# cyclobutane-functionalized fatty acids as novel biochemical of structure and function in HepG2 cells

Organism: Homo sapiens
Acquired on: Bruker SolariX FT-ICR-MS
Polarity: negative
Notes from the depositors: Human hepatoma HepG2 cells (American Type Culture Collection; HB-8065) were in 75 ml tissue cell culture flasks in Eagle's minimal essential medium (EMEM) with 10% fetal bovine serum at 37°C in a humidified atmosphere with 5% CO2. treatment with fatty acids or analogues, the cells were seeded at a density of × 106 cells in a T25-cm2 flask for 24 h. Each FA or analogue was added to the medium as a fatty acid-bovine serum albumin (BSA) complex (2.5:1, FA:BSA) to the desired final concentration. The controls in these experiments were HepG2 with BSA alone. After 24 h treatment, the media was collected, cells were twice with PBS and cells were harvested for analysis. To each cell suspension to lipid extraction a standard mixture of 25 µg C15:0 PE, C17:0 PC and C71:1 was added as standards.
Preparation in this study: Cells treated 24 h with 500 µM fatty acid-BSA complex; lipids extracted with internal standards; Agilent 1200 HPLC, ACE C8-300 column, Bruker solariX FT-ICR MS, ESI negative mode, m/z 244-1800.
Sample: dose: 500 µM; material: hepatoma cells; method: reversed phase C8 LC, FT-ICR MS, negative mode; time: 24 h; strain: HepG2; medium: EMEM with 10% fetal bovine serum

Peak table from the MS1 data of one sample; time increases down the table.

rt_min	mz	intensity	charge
39.25	847.560	1.2e5	-
39.26	898.553	1.1e5	-
39.28	858.656	9.1e4	-
39.31	776.545	8.4e4	-
39.36	830.592	9.3e4	-
39.36	768.536	8.7e4	-
39.39	858.588	8.7e4	-
39.42	804.546	1.4e5	-
39.42	258.858	6.8e4	-
39.45	827.083	1.2e5	-
39.50	750.568	1.0e5	-
39.50	459.196	9.6e4	-
39.54	807.575	1.2e5	-
39.56	748.552	1.0e5	-
39.63	882.599	1.4e5	-
39.65	1396.874	1.1e5	-
39.68	742.523	9.0e4	-
39.71	898.554	1.2e5	-
39.71	830.592	9.5e4	-
39.72	793.516	1.2e5	-
39.75	830.549	1.1e5	-
39.80	827.084	1.4e5	-
39.80	1370.863	1.1e5	-
39.83	830.592	1.1e5	-
39.83	854.569	9.8e4	-
39.84	858.603	1.2e5	-
39.87	751.515	1.3e5	-
39.89	793.516	1.2e5	-
39.89	859.602	8.9e4	-
39.93	459.197	8.4e4	-
39.96	830.550	1.2e5	-
39.99	807.576	8.7e4	-
40.10	858.656	8.4e4	-
40.22	854.569	1.2e5	-
40.22	1370.863	1.0e5	-
40.23	774.511	8.7e4	-
40.26	751.515	1.4e5	-
40.26	807.575	9.7e4	-
40.29	830.592	1.0e5	-
40.29	258.858	6.5e4	-
